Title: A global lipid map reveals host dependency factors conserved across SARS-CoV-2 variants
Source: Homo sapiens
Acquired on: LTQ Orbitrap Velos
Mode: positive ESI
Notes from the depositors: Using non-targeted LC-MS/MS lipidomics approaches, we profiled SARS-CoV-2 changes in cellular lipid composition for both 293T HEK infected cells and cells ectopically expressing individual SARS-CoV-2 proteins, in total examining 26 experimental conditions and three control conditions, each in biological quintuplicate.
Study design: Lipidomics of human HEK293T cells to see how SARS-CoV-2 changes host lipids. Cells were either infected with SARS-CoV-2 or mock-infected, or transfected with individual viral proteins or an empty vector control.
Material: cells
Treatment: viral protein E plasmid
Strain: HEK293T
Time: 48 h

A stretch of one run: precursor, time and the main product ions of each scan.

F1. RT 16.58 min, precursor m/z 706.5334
m/z,RelativeIntensity %
186.0789,13
185.0781,29
184.0745,100

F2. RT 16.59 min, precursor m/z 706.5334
m/z,RelativeIntensity %
186.0321,15
185.0372,32
184.0510,100

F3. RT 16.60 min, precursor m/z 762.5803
m/z,RelativeIntensity %
703.6056,8
621.4402,100
577.4775,11
184.0407,14

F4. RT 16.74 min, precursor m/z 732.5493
m/z,RelativeIntensity %
185.9844,11
184.9871,29
183.9804,100

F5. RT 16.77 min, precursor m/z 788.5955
m/z,RelativeIntensity %
703.0757,5
610.2391,5
566.7598,5
561.3066,5
435.8841,5
339.2929,6
185.0785,13
184.0746,100
156.8248,5
133.0881,5

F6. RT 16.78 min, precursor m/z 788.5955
m/z,RelativeIntensity %
771.7183,8
770.0057,7
730.5491,100
729.6658,22
728.6367,10
647.6545,21
610.5744,9
603.6030,34
602.5535,9
184.0224,14

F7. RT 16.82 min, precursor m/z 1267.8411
m/z,RelativeIntensity %
1154.0723,33
1097.9280,21
1041.5155,100
985.4812,64
980.4338,33
750.4752,19
727.5121,17
726.5915,48
670.9705,31
407.2730,15

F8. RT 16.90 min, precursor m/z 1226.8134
m/z,RelativeIntensity %
1153.7911,100
1153.1522,76
1151.9598,4
1097.6990,78
1097.0432,32
1041.6550,31
1040.9176,18
985.5152,11
931.7863,7

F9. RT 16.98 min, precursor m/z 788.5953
m/z,RelativeIntensity %
770.6431,8
745.4042,7
730.6724,100
729.7294,15
647.6741,20
603.4799,29
577.7038,4
368.2589,6
184.0325,23

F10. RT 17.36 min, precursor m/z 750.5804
m/z,RelativeIntensity %
732.6107,12
692.5931,78
691.9336,34
609.5076,100
565.5788,49
564.8109,9
524.5294,14
496.4012,9
392.4265,9
184.1113,35

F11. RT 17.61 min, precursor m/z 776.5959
m/z,RelativeIntensity %
733.4877,7
593.4662,5
591.5424,8
577.5209,11
463.2240,14
437.2045,14
429.2429,5
207.9994,5
200.9552,6
184.0746,100

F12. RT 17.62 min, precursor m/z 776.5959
m/z,RelativeIntensity %
733.5347,15
718.6041,21
717.4611,14
603.5303,22
591.4818,65
577.5026,100
495.2419,6
437.2740,8
429.2013,8
184.0148,14

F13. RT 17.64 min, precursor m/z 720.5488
m/z,RelativeIntensity %
720.5471,11
186.0789,11
185.0781,25
184.0745,100

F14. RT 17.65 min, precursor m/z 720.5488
m/z,RelativeIntensity %
702.6670,4
186.0833,9
185.0967,28
184.0757,100

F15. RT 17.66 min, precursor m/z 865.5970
m/z,RelativeIntensity %
847.6384,13
806.5845,6
805.7975,5
780.6542,15
680.5547,100
679.5553,9
583.1176,7

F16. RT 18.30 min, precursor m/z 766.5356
m/z,RelativeIntensity %
766.5415,4
707.4668,12
625.5142,14
583.4730,38
561.4915,18
340.2939,5
184.0744,100
146.9827,40

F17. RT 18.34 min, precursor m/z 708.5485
m/z,RelativeIntensity %
186.0789,11
185.0781,27
184.0745,100

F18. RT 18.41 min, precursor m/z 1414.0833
m/z,RelativeIntensity %
890.5739,5
722.5936,8
721.5422,12
720.5255,8
708.5146,54
707.5152,100
706.4960,59

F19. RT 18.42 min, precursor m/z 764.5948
m/z,RelativeIntensity %
623.5054,22
339.2905,10
184.0743,100
104.1075,19

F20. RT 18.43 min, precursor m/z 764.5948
m/z,RelativeIntensity %
746.6246,12
706.5182,28
623.4445,100
579.4963,5
184.0989,9

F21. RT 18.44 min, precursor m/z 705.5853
m/z,RelativeIntensity %
186.0785,13
185.0781,31
184.0744,100

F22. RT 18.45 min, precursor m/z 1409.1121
m/z,RelativeIntensity %
889.5808,100
888.6364,12
720.5322,11
706.4928,87
703.5295,68

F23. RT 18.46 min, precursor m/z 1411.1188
m/z,RelativeIntensity %
891.6740,63
890.6558,100
889.6680,44
722.6935,5
708.5902,38
707.6090,62
706.6133,38
705.6765,37
704.6214,62
703.5870,35

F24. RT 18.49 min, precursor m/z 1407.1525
m/z,RelativeIntensity %
887.6390,65
886.5748,73
704.5690,92
703.5565,100

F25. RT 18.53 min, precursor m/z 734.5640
m/z,RelativeIntensity %
186.0141,11
185.0299,28
184.0141,100

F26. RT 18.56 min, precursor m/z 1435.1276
m/z,RelativeIntensity %
915.5704,100
914.1895,5
746.5876,9
732.5533,82
703.5571,54

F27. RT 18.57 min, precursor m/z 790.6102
m/z,RelativeIntensity %
732.5643,29
649.5097,100
628.7361,5
610.5704,19
605.6274,31
591.5419,7
262.3202,10
184.0043,30

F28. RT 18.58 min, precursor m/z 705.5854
m/z,RelativeIntensity %
186.0789,12
185.0781,29
184.0744,100

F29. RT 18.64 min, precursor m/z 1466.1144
m/z,RelativeIntensity %
1407.0614,6
916.6647,6
748.6110,7
747.5885,13
746.6553,8
734.6031,51
733.6170,100
732.6136,61

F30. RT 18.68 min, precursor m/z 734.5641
m/z,RelativeIntensity %
186.0608,12
185.0729,27
184.0680,100

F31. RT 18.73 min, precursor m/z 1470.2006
m/z,RelativeIntensity %
915.5725,100
746.5938,8
738.6558,66
732.5956,87

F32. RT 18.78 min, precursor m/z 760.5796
m/z,RelativeIntensity %
701.5605,14
577.5673,41
186.0791,9
185.0782,24
184.0747,100
146.9829,7

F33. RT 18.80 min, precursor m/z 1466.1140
m/z,RelativeIntensity %
1407.0979,6
916.6216,7
748.5775,8
747.5778,14
746.5621,8
734.5492,53
733.5674,100
732.5538,71

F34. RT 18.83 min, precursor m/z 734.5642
m/z,RelativeIntensity %
482.4440,4
186.0814,10
185.0464,27
184.0268,100

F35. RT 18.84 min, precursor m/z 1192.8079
m/z,RelativeIntensity %
1157.8479,21
1119.6017,100
1101.6519,44
1063.4690,99
1045.7299,61
1007.6221,54
1006.8542,22
989.5700,41
897.7042,31
841.5921,28

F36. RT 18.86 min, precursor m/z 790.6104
m/z,RelativeIntensity %
732.5746,24
731.6031,5
649.5535,100
605.5779,25
184.1459,17

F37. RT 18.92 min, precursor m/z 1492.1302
m/z,RelativeIntensity %
1433.2087,9
774.6920,9
773.6848,16
760.5646,56
759.5934,100
758.5546,51
747.6136,12
734.6267,40
733.5726,86
732.5615,64

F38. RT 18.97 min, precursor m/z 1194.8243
m/z,RelativeIntensity %
897.1354,54
841.1094,100
785.4078,73
784.5323,56
731.4610,76
729.3147,69
728.3921,27
675.4148,51
619.3632,31
563.2851,25

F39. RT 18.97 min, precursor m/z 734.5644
m/z,RelativeIntensity %
482.2878,5
186.0246,12
185.0052,25
184.0047,100

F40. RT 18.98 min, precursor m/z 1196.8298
m/z,RelativeIntensity %
733.4268,65
732.4238,71
677.3636,51
676.3611,71
621.3014,41
620.2979,70
565.2382,54
564.2352,100
563.2317,77
219.1759,63

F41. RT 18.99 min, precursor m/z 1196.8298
m/z,RelativeIntensity %
898.2856,43
843.3148,44
842.2767,100
841.1121,55
786.3274,89
785.3058,64
732.4724,61
731.4133,52
730.3903,55
729.4946,43

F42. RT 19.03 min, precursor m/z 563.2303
m/z,RelativeIntensity %
457.2131,100
397.1956,37
379.1812,19
249.1194,46
231.1161,34
213.0988,19
201.0899,25
171.0939,19
159.0861,23
149.0580,21

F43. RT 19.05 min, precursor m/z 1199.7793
m/z,RelativeIntensity %
922.5806,52
921.5920,100
900.7117,14
899.6208,18
845.2946,9
844.3773,9
788.3724,13
787.2756,10
734.3886,10
733.3269,10

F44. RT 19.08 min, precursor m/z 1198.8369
m/z,RelativeIntensity %
1184.7505,88
1183.7605,30
1124.9618,18
1103.5620,17
1067.6339,23
921.5903,100
900.6284,17
899.6059,24
219.1762,25
133.0822,30

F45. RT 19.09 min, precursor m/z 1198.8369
m/z,RelativeIntensity %
921.5880,100
899.5724,22
844.4515,17
843.5814,17
788.2864,25
787.3803,18
734.4252,14
733.4072,17
732.3900,24
731.3492,14

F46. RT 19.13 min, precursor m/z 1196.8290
m/z,RelativeIntensity %
901.6139,47
733.4288,75
732.4204,73
677.3631,54
676.3610,81
620.2988,49
565.2350,59
564.2333,100
563.2327,72
219.1755,61

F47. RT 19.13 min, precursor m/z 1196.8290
m/z,RelativeIntensity %
843.4362,42
842.4517,100
841.3754,65
787.3299,55
786.2681,93
785.3555,45
732.4616,57
731.3165,66
730.1973,74
729.1400,43

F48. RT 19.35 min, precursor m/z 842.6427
m/z,RelativeIntensity %
784.4958,100
782.9411,4
760.6334,21
701.6384,9
657.5578,26
184.0531,5

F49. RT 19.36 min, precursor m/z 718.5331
m/z,RelativeIntensity %
577.4944,100
576.6782,19
575.5599,11

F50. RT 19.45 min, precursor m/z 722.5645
m/z,RelativeIntensity %
722.5587,4
186.0788,12
185.0780,28
184.0744,100

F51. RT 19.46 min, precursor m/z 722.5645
m/z,RelativeIntensity %
598.4353,7
186.0097,13
184.9945,26
183.9968,100

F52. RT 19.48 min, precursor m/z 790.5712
m/z,RelativeIntensity %
746.5023,11
649.5427,9
648.5447,11
605.7883,100
184.0596,13

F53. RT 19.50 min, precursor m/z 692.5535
m/z,RelativeIntensity %
692.5576,12
186.0789,11
185.0780,25
184.0745,100

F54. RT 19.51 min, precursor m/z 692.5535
m/z,RelativeIntensity %
186.0368,11
185.0355,30
184.0554,100

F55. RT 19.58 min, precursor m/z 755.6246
m/z,RelativeIntensity %
186.0788,10
185.0781,25
184.0745,100

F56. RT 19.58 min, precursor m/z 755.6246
m/z,RelativeIntensity %
696.5731,12
695.4946,8
186.0523,8
185.0754,25
184.0550,100

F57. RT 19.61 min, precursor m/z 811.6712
m/z,RelativeIntensity %
794.6844,9
753.6470,100
752.6653,8
725.6266,5
714.6919,15
605.6144,7
528.2237,8
208.0620,8
185.1116,9
184.0239,35

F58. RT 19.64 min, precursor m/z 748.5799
m/z,RelativeIntensity %
186.0790,10
185.0782,24
184.0746,100

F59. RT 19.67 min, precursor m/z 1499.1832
m/z,RelativeIntensity %
1440.2764,5
936.7053,5
929.5938,5
767.6127,14
760.5656,14
753.5406,100
746.5931,84
745.9376,8

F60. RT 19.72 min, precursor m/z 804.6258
m/z,RelativeIntensity %
663.5339,9
619.5672,18
605.5583,10
184.0746,100
95.0862,4

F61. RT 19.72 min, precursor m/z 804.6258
m/z,RelativeIntensity %
746.5919,100
745.6057,8
663.6041,61
631.7768,4
619.5930,87
605.6517,71
184.0437,12

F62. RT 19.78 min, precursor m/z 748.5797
m/z,RelativeIntensity %
385.2758,5
186.0788,10
185.0780,25
184.0744,100

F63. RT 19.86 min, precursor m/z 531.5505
m/z,RelativeIntensity %
289.3239,18
271.3139,100
259.3140,11
105.0013,4

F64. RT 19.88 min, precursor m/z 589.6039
m/z,RelativeIntensity %
572.4593,12
571.6136,13
531.4913,100
515.7173,5
513.4965,52
495.7190,8
339.3398,6
319.3180,7
251.2058,14
149.1814,7

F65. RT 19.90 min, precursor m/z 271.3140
m/z,RelativeIntensity %
254.3064,50
240.2147,56
228.2387,40
199.2303,32
161.1760,25
155.0986,33
154.1840,21
135.1451,100
132.9831,21
72.0873,24

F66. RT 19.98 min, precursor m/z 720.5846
m/z,RelativeIntensity %
186.0789,11
185.0781,25
184.0745,100

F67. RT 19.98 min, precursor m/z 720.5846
m/z,RelativeIntensity %
186.0152,11
185.0187,27
184.0118,100

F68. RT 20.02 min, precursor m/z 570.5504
m/z,RelativeIntensity %
496.4626,14
328.2986,13
272.2410,100
254.2839,23
225.1461,50
151.1031,4
149.1144,6
135.0202,12
123.0404,6
121.0862,5

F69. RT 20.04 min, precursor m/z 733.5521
m/z,RelativeIntensity %
733.5523,7
690.5105,24
592.5331,80
570.5511,82
448.2842,8
184.0745,17
164.0094,100
145.9988,5
120.9669,49

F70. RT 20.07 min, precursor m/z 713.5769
m/z,RelativeIntensity %
572.6141,100
571.6921,13
570.6354,11

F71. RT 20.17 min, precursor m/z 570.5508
m/z,RelativeIntensity %
553.5849,5
514.6019,11
496.6947,26
328.3957,20
254.3168,52
225.1863,100
167.2097,6
151.1788,6
137.1024,9
121.1433,5

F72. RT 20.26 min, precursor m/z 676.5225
m/z,RelativeIntensity %
535.5102,9
366.2690,9
365.2669,11
364.2634,8
313.2662,66
312.2634,100
311.2599,66
267.2896,8
266.2855,7
237.2223,4

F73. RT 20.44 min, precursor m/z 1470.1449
m/z,RelativeIntensity %
919.8195,4
918.7136,6
750.6687,8
749.6451,13
748.6884,10
736.6409,52
735.6693,100
734.6570,65

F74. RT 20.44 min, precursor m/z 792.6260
m/z,RelativeIntensity %
774.6027,6
734.5831,100
733.6989,21
651.5397,91
607.5687,33
606.6461,6
184.0466,18

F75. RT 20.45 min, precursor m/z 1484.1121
m/z,RelativeIntensity %
1425.3546,24
1222.1475,46
1117.9446,100
1113.4546,43
1112.5443,10
750.5842,44
748.6791,15
740.6631,29
734.6866,21
717.6339,30

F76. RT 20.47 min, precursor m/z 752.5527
m/z,RelativeIntensity %
734.5511,51
392.2745,27
391.2773,40
390.3226,30
389.3206,43
388.3010,56
387.2915,33
366.2741,54
365.2762,100
364.2819,90

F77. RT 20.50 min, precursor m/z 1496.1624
m/z,RelativeIntensity %
775.6056,15
774.6010,9
762.6044,53
761.6157,100
760.6031,69
749.6149,14
748.6537,11
736.5922,44
735.6058,90
734.6030,67

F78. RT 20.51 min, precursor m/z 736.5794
m/z,RelativeIntensity %
186.0788,11
185.0780,27
184.0744,100

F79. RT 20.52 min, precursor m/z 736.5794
m/z,RelativeIntensity %
186.0182,14
185.0453,29
184.0251,100

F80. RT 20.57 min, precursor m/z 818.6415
m/z,RelativeIntensity %
760.6001,85
677.5770,11
578.2885,11
480.4009,4
184.0394,100

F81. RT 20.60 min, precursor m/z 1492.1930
m/z,RelativeIntensity %
944.6415,100
943.5504,86
775.7046,8
774.6725,6
761.6156,71
760.5981,74
746.7943,6
732.5949,44
731.6368,53
730.6968,4

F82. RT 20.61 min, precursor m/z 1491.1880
m/z,RelativeIntensity %
943.5780,100
942.4386,6
774.5721,10
760.5584,82
731.5966,55
730.6341,7

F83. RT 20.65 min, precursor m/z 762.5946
m/z,RelativeIntensity %
187.0822,10
186.0790,48
185.0782,45
184.0746,100

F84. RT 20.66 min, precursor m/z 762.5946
m/z,RelativeIntensity %
187.0008,15
185.9926,55
184.9963,57
184.0217,100

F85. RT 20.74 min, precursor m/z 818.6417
m/z,RelativeIntensity %
760.5621,100
677.5936,65
633.6360,74
184.0800,15

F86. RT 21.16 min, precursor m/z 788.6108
m/z,RelativeIntensity %
506.2748,7
186.0233,8
185.0375,25
184.0257,100

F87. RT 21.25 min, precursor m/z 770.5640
m/z,RelativeIntensity %
629.6010,100
628.6950,19
627.6841,9
184.0876,15

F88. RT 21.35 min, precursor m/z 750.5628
m/z,RelativeIntensity %
707.5494,15
706.5970,12
663.4117,14
626.5642,15
625.5629,6
392.3198,12
387.3911,4
186.0324,7
185.0194,27
184.0291,100

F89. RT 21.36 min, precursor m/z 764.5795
m/z,RelativeIntensity %
746.5764,14
404.2952,17
387.2765,55
378.2846,100
361.3045,4

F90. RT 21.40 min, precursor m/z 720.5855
m/z,RelativeIntensity %
579.5506,7
480.5164,5
479.4120,5
186.1771,11
185.0457,31
184.0317,100

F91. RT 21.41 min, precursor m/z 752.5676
m/z,RelativeIntensity %
734.6111,34
611.5715,25
390.3730,98
389.3955,61
364.3405,100
363.4247,38
266.3358,5
184.1032,5

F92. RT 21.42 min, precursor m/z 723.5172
m/z,RelativeIntensity %
625.5205,100
603.5379,86
599.5050,36
577.5238,16
187.0836,12
186.0788,37
185.0780,26
184.0743,59
146.9829,38
120.9670,23

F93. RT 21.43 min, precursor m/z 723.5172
m/z,RelativeIntensity %
706.5092,13
680.5875,4
664.4323,39
625.5705,100
603.7109,11
599.5710,39
186.0944,6
184.0845,10

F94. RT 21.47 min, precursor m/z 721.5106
m/z,RelativeIntensity %
291.2334,5
187.0822,9
186.0790,48
185.0782,48
184.0745,100

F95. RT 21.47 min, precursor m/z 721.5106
m/z,RelativeIntensity %
705.4346,90
679.6295,24
663.5268,69
607.5249,8
598.6443,9
480.4819,11
187.1024,11
186.0175,30
185.0930,40
184.0579,100

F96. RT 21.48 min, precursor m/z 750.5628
m/z,RelativeIntensity %
186.0788,11
185.0783,24
184.0746,100

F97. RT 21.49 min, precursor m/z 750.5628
m/z,RelativeIntensity %
721.3048,11
691.6257,8
663.5420,19
652.5558,10
626.6274,21
392.4169,11
364.3539,11
186.0752,14
185.0303,28
184.0570,100

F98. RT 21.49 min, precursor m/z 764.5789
m/z,RelativeIntensity %
387.2916,30
378.2788,6
359.2610,6
186.0794,7
185.0784,15
184.0744,100
146.9824,6
102.1283,35

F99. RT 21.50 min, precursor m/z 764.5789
m/z,RelativeIntensity %
746.5514,30
640.5774,19
623.5509,9
406.2943,55
404.3297,17
392.3371,8
387.2630,38
378.3292,100
359.2599,18
183.9990,32

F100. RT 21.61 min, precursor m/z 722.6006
m/z,RelativeIntensity %
186.0789,11
185.0781,26
184.0745,100

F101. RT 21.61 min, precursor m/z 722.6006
m/z,RelativeIntensity %
186.0455,11
185.0533,28
184.0607,100

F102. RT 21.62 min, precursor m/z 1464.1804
m/z,RelativeIntensity %
1405.1038,5
927.6868,7
903.5502,5
758.5775,13
744.5481,70
734.5536,12
720.5892,100

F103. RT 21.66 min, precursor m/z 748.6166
m/z,RelativeIntensity %
705.4877,4
186.0790,10
185.0782,24
184.0746,100

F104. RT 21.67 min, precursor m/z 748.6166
m/z,RelativeIntensity %
705.4804,75
625.5605,4
607.5124,12
186.0309,10
185.0176,29
184.0106,100

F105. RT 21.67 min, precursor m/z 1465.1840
m/z,RelativeIntensity %
929.6525,9
903.6205,7
760.5806,14
746.5863,100
745.7048,15
734.5776,15
722.5563,7
721.5824,13
720.5977,94
719.9753,9

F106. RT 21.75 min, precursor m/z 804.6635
m/z,RelativeIntensity %
745.5227,20
663.5361,87
641.5496,23
386.2815,22
186.0792,19
185.0777,28
184.0745,100
164.0096,35
146.9828,21
120.9669,26

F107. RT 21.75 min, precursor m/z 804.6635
m/z,RelativeIntensity %
786.8192,13
761.6061,100
746.5845,42
745.5446,67
663.6505,85
619.6038,70
605.6143,26
420.4747,21
419.4444,35
418.3279,29

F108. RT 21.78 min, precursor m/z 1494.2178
m/z,RelativeIntensity %
1435.2483,6
931.6865,7
930.6715,9
929.7985,5
762.6229,8
761.6415,18
760.6212,11
748.5835,58
747.5759,100
746.5792,68

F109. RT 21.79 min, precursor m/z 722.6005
m/z,RelativeIntensity %
186.0790,12
185.0782,28
184.0745,100

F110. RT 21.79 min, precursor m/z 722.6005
m/z,RelativeIntensity %
705.5294,14
186.0497,14
185.0247,33
184.0468,100

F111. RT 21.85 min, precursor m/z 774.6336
m/z,RelativeIntensity %
731.5459,18
186.0609,5
185.0391,17
184.0299,100

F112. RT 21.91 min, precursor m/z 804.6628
m/z,RelativeIntensity %
786.6724,15
663.6390,8
415.3534,55
390.3054,100

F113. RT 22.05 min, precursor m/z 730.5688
m/z,RelativeIntensity %
392.2869,7
391.2838,11
390.2784,8
341.2976,55
340.2947,100
339.2913,68
293.3056,13
292.3005,10
184.0745,15
97.1019,5

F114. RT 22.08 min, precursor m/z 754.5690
m/z,RelativeIntensity %
736.5714,39
711.5607,7
695.6470,6
613.7363,5
394.3406,55
393.3684,100
392.3638,70
363.3199,18
362.3520,25
361.3185,15

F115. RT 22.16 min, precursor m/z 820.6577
m/z,RelativeIntensity %
762.6813,100
761.6785,44
760.7755,8
679.6878,13
184.1758,11

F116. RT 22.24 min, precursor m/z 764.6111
m/z,RelativeIntensity %
186.0790,10
185.0782,25
184.0746,100

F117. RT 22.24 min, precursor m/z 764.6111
m/z,RelativeIntensity %
186.0151,11
185.0448,28
184.0403,100

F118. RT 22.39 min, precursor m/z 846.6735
m/z,RelativeIntensity %
788.5859,37
787.6340,5
786.5659,6
705.5412,53
661.5966,100
